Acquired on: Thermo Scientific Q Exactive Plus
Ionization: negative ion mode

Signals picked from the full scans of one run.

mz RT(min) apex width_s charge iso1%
206.0459 5.34 8.2e6 3 1 11
269.0417 5.34 1.1e6 4 1 11
567.2770 5.36 1.8e6 6 1 27
165.0193 5.45 1.1e6 4 - -
405.2241 5.47 1.0e7 8 1 20
245.0125 5.48 8.7e6 3 1 9
129.0557 5.49 1.3e7 6 1 6
165.0193 5.49 2.2e6 2 - -
339.1660 5.59 1.9e6 3 1 16
268.1351 5.60 3.9e6 3 1 13
121.0295 5.66 1.6e6 3 1 9
165.0193 5.68 1.3e7 3 1 9
121.0295 5.68 2.1e6 2 1 7
229.0983 5.71 3.0e6 4 1 15
157.0507 5.91 1.4e6 2 1 9
151.0401 5.96 2.5e6 3 1 9
107.0502 5.98 3.3e6 4 1 7
383.1923 5.98 1.8e6 3 1 18
285.1708 5.99 3.8e6 3 1 16
121.0295 6.13 2.9e6 5 1 8
160.0405 6.16 2.1e6 4 1 8
228.0879 6.19 3.9e6 3 1 11
131.0713 6.24 6.3e6 4 1 6
427.2185 6.32 1.7e6 3 1 20
190.0511 6.39 2.5e6 3 1 10
159.0664 6.41 2.6e6 3 - -
159.0664 6.45 3.6e6 3 - -
269.0491 6.53 9.9e5 4 1 12
159.0663 6.54 1.4e7 3 1 8
115.0764 6.55 1.3e6 3 1 6
367.1036 6.60 3.4e6 3 1 19
471.2448 6.62 1.4e6 3 1 22
319.0937 6.63 2.3e6 4 1 16
189.0770 6.63 9.6e5 4 1 9
209.0457 6.67 3.0e6 3 1 11
319.0937 6.75 2.1e6 3 1 16
349.0931 6.77 1.6e6 3 1 18
209.0821 6.77 1.0e6 3 1 12
625.1409 6.85 1.4e6 3 1 31
515.2711 6.87 1.2e6 3 1 24
321.1457 6.90 2.5e6 7 1 16
173.0819 6.93 1.5e6 4 1 9
230.1034 6.94 1.4e7 3 1 11
165.0557 6.96 3.3e7 3 - -
195.0664 6.99 1.2e6 4 1 9
165.0557 7.00 4.4e7 3 - -
166.0590 7.05 6.3e6 7 - -
233.0432 7.07 1.0e6 13 1 13
339.0720 7.07 9.9e5 3 1 16
165.0556 7.08 1.4e8 4 1 10
331.1187 7.08 1.8e7 3 1 19
211.0612 7.08 1.4e7 4 1 11
121.0658 7.08 1.1e7 4 1 7
119.0501 7.08 5.3e6 4 1 7
353.1006 7.08 2.6e6 4 1 21
465.1433 7.08 1.4e6 3 1 18
559.2971 7.12 1.5e6 3 1 26
193.0508 7.29 9.5e5 4 1 10
603.3239 7.34 1.1e6 3 1 27
217.1084 7.37 1.4e6 3 1 11
639.1571 7.40 1.4e6 3 1 30
679.3761 7.42 9.7e5 3 1 33
204.0668 7.48 6.6e6 4 1 12
723.4026 7.60 1.2e6 3 1 35
363.0727 7.62 1.9e6 3 1 18
767.4508 7.79 1.4e6 3 1 35
447.0935 7.79 2.8e6 3 1 23
241.1084 7.95 4.8e6 4 1 13
811.4781 7.95 1.8e6 4 1 39
112.9857 7.95 9.7e5 34 - -
144.0455 7.97 3.2e6 4 1 9
287.1504 7.99 1.1e6 4 1 14
283.0679 8.04 1.7e6 4 1 8
855.5311 8.10 1.5e6 3 1 40
295.6094 8.17 4.2e6 5 2 31
187.0978 8.23 5.2e6 3 1 9
899.5598 8.26 1.6e6 3 1 41
112.9857 8.26 9.6e5 19 - -
943.5706 8.39 1.4e6 3 1 45
243.1240 8.41 2.9e6 5 1 13
445.1906 8.41 1.5e6 4 1 24
112.9857 8.51 1.0e6 13 - -
987.5986 8.52 1.3e6 3 1 50
288.6199 8.54 2.9e6 7 2 32
1031.6268 8.64 1.1e6 3 1 51
197.0823 8.68 1.1e6 4 1 11
413.2009 8.70 1.5e6 3 1 23
317.1509 8.75 6.9e6 3 1 18
1075.6342 8.75 1.2e6 3 1 53
199.0979 8.84 3.2e6 5 1 11
112.9857 8.85 1.1e6 21 - -
297.0985 8.93 1.4e6 3 1 16
243.1242 8.93 1.1e6 3 1 13
283.1191 8.96 3.9e6 4 1 15
287.6121 9.00 3.6e6 7 2 31
317.1510 9.04 6.7e6 4 1 18
112.9857 9.07 1.1e6 4 - -
112.9857 9.24 1.1e6 9 - -
301.1450 9.29 2.8e6 4 1 19
112.9857 9.43 1.1e6 6 - -
